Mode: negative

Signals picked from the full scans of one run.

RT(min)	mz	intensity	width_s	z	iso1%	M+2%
8.61	117.931	2.1e1	6	-	-	-
8.62	137.009	4.1e1	18	-	-	-
8.62	187.852	1.4e1	10	-	-	-
8.63	173.873	1.6e1	5	-	-	-
8.63	199.850	9.1e0	3	-	-	-
8.63	118.993	6.9e0	7	-	-	-
8.63	197.808	6.4e0	4	-	-	-
8.64	262.853	1.1e1	4	-	-	-
8.64	161.867	7.1e0	3	-	-	-
8.65	101.938	1.2e1	8	-	-	-
8.66	178.974	1.0e1	5	-	-	-
8.66	378.779	9.1e0	10	-	-	-
8.67	100.931	3.2e1	17	-	-	-
8.67	145.931	1.4e1	6	-	-	-
8.68	157.864	5.1e0	9	-	-	-
8.68	117.923	2.3e1	3	-	-	-
8.69	134.985	1.0e1	11	-	-	-
8.70	123.905	7.1e0	3	-	-	-
8.71	122.894	8.1e0	6	-	-	-
8.71	101.943	7.1e0	5	-	-	-
8.74	207.841	1.1e1	4	-	-	-
8.74	542.736	3.0e0	4	-	-	-
8.76	110.948	5.1e0	6	-	-	-
8.77	217.868	6.6e0	4	-	-	-
8.78	183.016	2.1e1	6	-	-	-
8.78	134.897	1.8e1	10	-	-	-
8.79	127.873	2.2e1	3	-	-	-
8.79	178.982	9.7e0	9	-	-	-
8.79	128.937	4.1e0	5	-	-	-
8.79	100.934	2.9e1	16	-	-	-
8.79	173.871	1.6e1	4	-	-	-
8.79	101.929	1.0e1	4	-	-	-
8.79	160.840	1.0e1	5	-	-	-
8.79	170.830	7.1e0	6	-	-	-
8.80	112.986	5.7e0	5	-	-	-
8.81	134.982	9.1e0	5	-	-	-
8.82	127.870	2.3e1	5	-	-	-
8.83	162.984	1.4e1	14	-	-	-
8.83	197.860	6.1e0	6	-	-	-
8.84	172.836	8.1e0	7	-	-	-
8.85	125.875	3.9e1	20	-	-	-
8.85	174.878	1.6e1	4	-	-	-
8.85	123.903	7.1e0	5	-	-	-
8.86	144.919	1.6e1	4	-	-	-
8.86	122.893	7.1e0	5	-	-	-
8.88	146.940	2.1e1	5	-	-	-
8.89	199.804	5.1e0	7	-	-	-
8.90	160.845	1.1e1	6	-	-	-
8.90	164.843	4.1e0	4	-	-	-
8.90	178.977	1.1e1	6	-	-	-
8.90	195.811	8.1e0	4	-	-	-
8.91	197.806	1.2e1	3	-	-	-
8.92	125.872	2.6e1	9	-	-	-
8.92	117.927	2.5e1	10	-	-	-
8.92	460.743	2.0e0	6	-	-	-
8.93	145.931	1.2e1	5	-	-	-
8.95	173.872	1.6e1	5	-	-	-
8.96	586.009	7.1e0	5	-	-	-
8.96	137.010	3.6e1	26	-	-	-
8.96	522.063	1.3e1	7	-	-	-
8.96	870.248	9.4e0	4	-	-	-
8.96	501.066	9.1e0	4	-	-	-
8.97	520.066	2.7e1	6	-	-	-
8.97	512.032	2.5e1	3	-	-	-
8.97	162.980	1.5e1	5	-	-	-
8.98	510.033	3.0e1	5	-	-	-
8.98	183.013	1.4e1	9	-	-	-
8.98	101.937	1.3e1	8	-	-	-
8.98	180.869	8.4e0	5	-	-	-
8.98	112.988	8.1e0	4	-	-	-
8.98	171.899	4.1e0	4	-	-	-
8.99	647.328	2.9e1	4	-	-	-
8.99	556.011	2.5e1	5	-	-	-
8.99	206.974	2.1e1	13	-	-	-
8.99	824.265	1.3e1	5	-	-	-
8.99	676.007	1.3e1	4	-	-	-
8.99	502.113	1.3e1	4	-	-	-
8.99	526.082	1.0e1	4	-	-	-
8.99	141.873	9.1e0	4	-	-	-
8.99	217.854	8.1e0	4	-	-	-
9.00	112.983	7.1e0	3	-	-	-
9.01	262.856	1.5e1	2	-	-	-
9.01	693.342	1.2e1	4	-	-	-
9.01	178.978	1.0e1	5	-	-	-
9.01	1015.170	7.1e0	7	-	-	-
9.01	134.990	1.4e1	5	-	-	-
9.01	199.855	7.1e0	4	-	-	-
9.02	117.931	2.0e1	4	-	-	-
9.02	143.866	6.3e0	5	-	-	-
9.03	825.261	5.1e0	4	-	-	-
9.04	134.897	1.9e1	6	-	-	-
9.04	124.894	4.1e0	5	-	-	-
9.05	103.920	1.6e1	17	-	-	-
9.05	218.872	1.1e1	8	-	-	-
9.05	162.844	1.1e1	4	-	-	-
9.05	831.944	3.0e0	5	-	-	-
9.06	502.079	1.1e1	8	-	-	-
9.06	118.990	7.9e0	3	-	-	-
9.07	117.928	2.5e1	3	-	-	-
9.07	146.940	1.6e1	5	-	-	-
